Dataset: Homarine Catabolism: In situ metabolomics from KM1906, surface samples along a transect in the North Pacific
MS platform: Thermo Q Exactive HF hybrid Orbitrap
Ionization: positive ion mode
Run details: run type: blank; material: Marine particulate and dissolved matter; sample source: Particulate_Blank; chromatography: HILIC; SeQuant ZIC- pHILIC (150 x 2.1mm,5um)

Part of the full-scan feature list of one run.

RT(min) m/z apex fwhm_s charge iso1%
8.13 174.113 2.9e4 21 - -
8.13 165.064 2.8e4 33 - -
8.13 90.055 2.4e4 32 - -
8.13 155.118 2.3e4 36 - -
8.13 164.107 2.3e4 10 - -
8.15 211.096 2.5e4 9 - -
8.15 121.040 2.4e4 30 - -
8.18 417.120 3.4e4 15 - -
8.18 372.062 3.3e4 13 - -
8.19 202.144 2.4e4 20 - -
8.19 138.066 2.3e4 30 - -
8.21 101.026 3.6e4 51 - -
8.21 590.064 2.7e4 9 - -
8.21 200.058 2.4e4 10 - -
8.22 99.092 4.2e4 48 - -
8.22 93.045 2.8e4 24 - -
8.24 151.035 4.6e4 56 - -
8.24 176.139 2.4e4 27 - -
8.25 140.021 3.9e4 58 - -
8.25 127.087 2.5e4 45 - -
8.27 97.076 7.2e4 47 - -
8.27 98.091 5.3e4 8 - -
8.27 208.170 3.6e4 81 - -
8.27 97.065 2.4e4 17 - -
8.29 288.290 5.2e4 13 - -
8.29 216.095 4.7e4 27 - -
8.29 294.206 3.9e4 31 - -
8.29 680.481 3.7e4 8 - -
8.29 227.183 3.6e4 53 - -
8.29 384.358 3.3e4 22 - -
8.29 420.332 3.2e4 25 - -
8.29 438.379 3.2e4 39 - -
8.29 244.264 3.1e4 16 - -
8.29 246.243 2.8e4 13 - -
8.29 160.181 2.6e4 36 - -
8.29 354.088 2.5e4 7 - -
8.29 475.297 2.5e4 18 - -
8.30 148.097 4.2e4 26 - -
8.30 157.028 4.1e4 64 - -
8.30 142.054 3.9e4 18 - -
8.30 128.071 2.4e4 18 - -
8.32 198.997 4.7e4 16 - -
8.32 276.128 4.3e4 14 - -
8.32 144.077 4.1e4 69 - -
8.33 257.153 2.7e4 6 - -
8.35 245.194 2.8e4 64 - -
8.35 126.066 2.5e4 13 - -
8.36 95.050 7.5e4 48 - -
8.36 98.091 4.8e4 9 - -
8.36 104.037 3.0e4 54 - -
8.36 128.107 2.8e4 5 - -
8.36 243.207 2.3e4 26 - -
8.38 95.546 2.9e4 12 - -
8.38 116.127 2.4e4 5 - -
8.39 127.140 6.4e4 20 - -
8.39 228.143 5.6e4 16 - -
8.39 182.153 3.7e4 16 - -
8.39 216.107 3.4e4 14 - -
8.39 158.081 2.9e4 25 - -
8.39 187.126 2.6e4 22 - -
8.39 366.373 2.6e4 33 - -
8.39 282.279 2.3e4 9 - -
8.41 193.010 7.1e4 14 - -
8.41 157.058 5.8e4 16 - -
8.41 170.065 5.0e4 15 - -
8.41 376.117 4.1e4 23 - -
8.41 227.259 4.0e4 16 - -
8.41 243.154 3.4e4 8 - -
8.41 110.060 3.2e4 40 - -
8.41 144.004 2.9e4 21 - -
8.41 168.158 2.7e4 26 - -
8.41 159.065 2.5e4 17 - -
8.41 98.060 2.5e4 30 - -
8.41 117.991 2.4e4 18 - -
8.42 125.130 9.6e4 19 - -
8.42 331.083 9.2e4 11 - -
8.42 185.076 6.8e4 16 - -
8.42 258.117 5.4e4 17 - -
8.42 203.043 4.9e4 40 - -
8.42 241.003 4.9e4 44 - -
8.42 254.027 3.4e4 11 - -
8.42 151.097 3.2e4 49 - -
8.42 225.109 3.2e4 4 - -
8.42 82.945 3.1e4 12 - -
8.42 107.090 2.3e4 16 - -
8.44 80.948 6.6e4 47 - -
8.44 162.112 5.5e4 15 - -
8.44 196.081 5.1e4 19 - -
8.44 234.185 4.5e4 88 - -
8.44 218.063 4.0e4 12 - -
8.44 425.267 2.5e4 26 - -
8.45 368.098 5.2e4 44 - -
8.45 256.165 2.3e4 45 - -
8.47 93.022 8.7e4 60 - -
8.47 172.097 3.8e4 19 - -
8.47 79.125 3.6e4 26 - -
8.48 113.033 9.3e4 17 - -
8.48 256.264 8.0e4 79 - -
8.48 251.985 6.2e4 38 - -
8.48 227.255 3.8e4 20 - -
